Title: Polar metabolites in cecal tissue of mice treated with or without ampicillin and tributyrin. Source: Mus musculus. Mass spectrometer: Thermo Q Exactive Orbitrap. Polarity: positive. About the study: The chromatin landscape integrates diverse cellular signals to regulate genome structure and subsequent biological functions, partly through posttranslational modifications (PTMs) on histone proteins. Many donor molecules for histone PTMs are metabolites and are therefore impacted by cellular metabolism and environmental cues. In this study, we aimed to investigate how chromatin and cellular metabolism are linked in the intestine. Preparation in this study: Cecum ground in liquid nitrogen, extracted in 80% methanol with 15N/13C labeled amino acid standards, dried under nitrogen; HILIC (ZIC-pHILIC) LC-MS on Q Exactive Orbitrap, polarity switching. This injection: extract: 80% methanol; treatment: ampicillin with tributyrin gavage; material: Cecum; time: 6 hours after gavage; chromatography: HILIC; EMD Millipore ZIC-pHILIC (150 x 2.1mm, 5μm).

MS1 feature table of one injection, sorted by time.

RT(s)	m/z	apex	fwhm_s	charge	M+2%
833	226.180	8.4e4	13	-	-
833	315.158	8.1e4	10	-	-
833	244.118	7.7e4	19	-	-
833	325.113	6.9e4	17	-	-
833	773.078	3.1e5	10	1	29
835	128.070	3.1e5	27	-	-
835	108.011	2.6e5	6	-	-
835	258.145	2.1e5	11	-	-
835	272.113	1.7e5	13	-	-
835	360.070	1.4e5	10	-	-
835	458.237	1.2e5	15	2	-
835	733.847	8.1e4	13	2	-
837	300.129	6.8e5	13	-	-
837	361.183	4.6e5	15	-	-
837	69.033	4.5e5	17	-	-
837	276.119	3.9e5	17	-	-
837	56.050	3.8e5	11	-	-
837	265.092	2.6e5	15	-	-
837	72.044	1.5e5	21	-	-
837	246.079	1.4e5	15	-	-
837	367.150	1.2e5	10	-	-
837	137.046	1.2e5	32	-	-
837	241.154	1.2e5	25	-	-
837	177.106	1.2e5	15	-	-
837	247.129	1.0e5	10	-	-
837	97.028	9.2e4	17	-	-
837	478.140	1.1e5	17	1	-
839	190.119	5.2e5	13	-	-
839	115.069	4.1e5	143	-	-
839	102.091	3.1e5	127	-	-
839	274.092	2.0e5	13	-	-
839	85.028	1.4e5	17	-	-
839	345.139	8.4e4	10	-	-
841	206.654	4.1e5	27	-	-
841	58.065	1.4e5	9	-	-
841	64.969	1.2e5	8	-	-
843	167.093	7.5e5	697	-	-
843	310.113	5.2e5	15	-	-
843	101.060	2.6e5	11	-	-
843	80.049	1.9e5	25	-	-
843	59.037	1.9e5	11	-	-
843	144.048	1.5e5	36	-	-
843	482.154	3.0e5	15	1	4
844	226.126	6.7e5	15	-	-
844	56.050	6.6e5	21	-	-
844	342.166	6.0e5	38	-	-
844	147.017	2.3e5	9	-	-
844	145.044	2.0e5	17	-	-
844	191.066	1.7e5	9	-	-
844	112.050	1.7e5	71	-	-
844	75.031	1.5e5	8	-	-
844	125.975	1.5e5	11	-	-
844	55.018	1.3e5	13	-	-
844	57.021	1.3e5	15	-	-
846	127.019	8.4e5	17	-	-
846	148.004	3.2e5	9	-	-
846	168.044	2.0e5	21	-	-
846	286.140	1.9e5	11	-	-
847	574.095	6.4e5	15	1	5
847	751.095	6.1e5	17	1	27
847	647.135	4.6e5	13	1	19
847	772.150	2.8e5	15	1	25
847	518.093	1.5e5	13	1	18
848	135.102	4.3e5	30	-	-
848	147.134	3.0e5	13	-	-
848	80.964	2.1e5	17	-	-
848	130.098	1.4e5	9	-	-
849	467.145	1.3e5	15	1	-
850	131.047	5.2e5	19	-	-
850	102.074	3.8e5	19	-	-
850	60.081	1.1e5	48	-	-
850	488.199	1.1e5	17	1	-
852	59.037	2.1e5	8	-	-
852	125.976	1.4e5	8	-	-
852	130.002	9.5e4	8	-	-
854	187.144	7.8e5	19	-	-
854	342.129	3.6e5	17	-	-
854	147.019	2.7e5	13	-	-
854	203.114	1.7e5	8	-	-
854	268.093	1.4e5	11	-	-
854	187.075	1.3e5	11	-	-
856	189.087	6.2e5	15	-	-
856	198.124	5.0e5	13	-	-
856	247.140	1.5e5	13	-	-
856	145.108	1.3e5	25	-	-
856	345.078	1.3e5	13	-	-
856	99.055	1.2e5	30	-	-
856	337.106	1.1e5	11	-	-
858	238.135	1.7e5	13	-	-
858	166.086	1.3e5	54	-	-
858	115.063	1.3e5	58	-	-
858	118.122	1.2e5	56	-	-
858	256.101	1.1e5	19	-	-
860	161.128	2.1e5	21	-	-
860	95.060	1.5e5	60	-	-
860	291.118	1.2e5	13	-	-
860	264.071	7.7e4	13	-	-
861	309.129	8.5e5	17	1	-
861	130.159	3.7e5	281	-	-
861	304.150	3.5e5	15	-	-
861	119.089	2.9e5	120	-	-
861	101.034	1.4e5	11	-	-
861	124.039	1.2e5	67	-	-
861	150.058	1.2e5	54	-	-
861	232.093	1.1e5	11	-	-
861	201.054	1.1e5	10	-	-
861	89.071	9.8e4	28	-	-
861	259.129	9.2e4	13	-	-
861	91.058	9.0e4	28	-	-
861	100.050	8.5e4	44	-	-
862	773.078	3.8e5	10	1	28
862	523.049	1.6e5	11	1	17
862	758.135	7.8e4	8	1	19
862	539.023	7.2e4	11	1	24
863	255.097	5.6e5	43	-	-
863	409.182	4.8e5	15	1	-
863	74.096	4.5e5	107	-	-
863	216.087	2.1e5	17	-	-
863	341.157	2.0e5	13	-	-
863	146.980	1.8e5	50	-	-
863	231.097	1.6e5	19	-	-
863	169.058	1.5e5	12	-	-
863	276.119	1.4e5	17	-	-
863	350.121	1.3e5	23	-	-
863	174.087	1.3e5	13	-	-
863	168.029	1.1e5	12	-	-
863	218.102	1.1e5	21	-	-
863	119.058	9.6e4	15	-	-
863	211.108	9.4e4	15	-	-
863	122.081	7.3e4	24	-	-
863	224.113	7.2e4	26	-	-
863	111.075	7.2e4	17	-	-
863	191.111	7.2e4	23	-	-
863	121.069	7.0e4	32	-	-
864	664.786	1.3e5	32	2	-
864	508.106	1.2e5	10	1	12
864	633.120	8.4e4	10	1	16
864	469.071	8.2e4	32	1	-
865	198.076	2.7e5	13	-	-
865	247.129	2.2e5	19	-	-
865	272.172	2.0e5	15	-	-
865	175.071	1.8e5	13	-	-
865	222.097	1.4e5	19	-	-
865	128.070	1.2e5	50	-	-
865	247.092	1.2e5	22	-	-
865	158.081	1.1e5	26	-	-
865	155.107	9.6e4	43	-	-
865	168.096	8.5e4	15	-	-
865	60.056	8.0e4	17	-	-
867	144.618	2.5e5	6	-	-
867	157.074	2.1e5	25	-	-
867	74.023	2.0e5	17	-	-
867	98.060	9.4e4	46	-	-
867	286.053	8.0e4	8	-	-
867	70.029	7.5e4	31	-	-
868	541.299	2.1e5	13	1	5
869	155.043	6.6e5	10	-	-
869	116.034	6.4e5	15	-	-
869	271.153	3.7e5	15	2	-
869	103.086	3.4e5	28	-	-
869	244.166	2.7e5	17	-	-
869	245.113	2.5e5	37	-	-
869	292.120	2.5e5	13	-	-
869	276.167	2.4e5	13	-	-
869	117.066	2.2e5	17	-	-
869	171.017	2.0e5	11	-	-
869	175.108	1.7e5	19	-	-
869	246.079	1.4e5	28	-	-
869	303.177	1.4e5	13	-	-
869	288.119	1.3e5	23	-	-
869	79.043	1.2e5	13	-	-
869	175.144	1.2e5	19	-	-
869	140.082	1.0e5	54	-	-
869	329.193	9.8e4	13	-	-
869	253.122	9.7e4	28	-	-
869	116.082	9.4e4	33	-	-
869	363.187	9.4e4	13	-	-
869	84.056	8.4e4	26	-	-
869	194.102	8.2e4	21	-	-
869	192.050	7.2e4	9	-	-
869	101.115	7.1e4	24	-	-
870	490.159	4.7e5	21	1	-
870	477.212	3.2e5	15	-	-
870	527.050	6.9e4	17	1	-
871	246.156	7.6e5	13	1	-
871	365.105	3.3e5	13	1	-
871	134.058	2.1e5	13	-	-
871	240.098	1.9e5	13	-	-
871	136.590	1.6e5	17	-	-
871	172.116	1.4e5	52	-	-
871	250.051	1.1e5	21	-	-
871	214.099	9.5e4	33	-	-
871	234.077	8.8e4	19	-	-
871	171.149	8.3e4	39	-	-
871	302.134	8.2e4	24	-	-
871	157.061	7.9e4	13	-	-
873	90.091	7.5e5	45	-	-
873	233.113	3.9e5	13	-	-
873	318.129	2.8e5	28	-	-
873	381.079	2.3e5	17	-	-
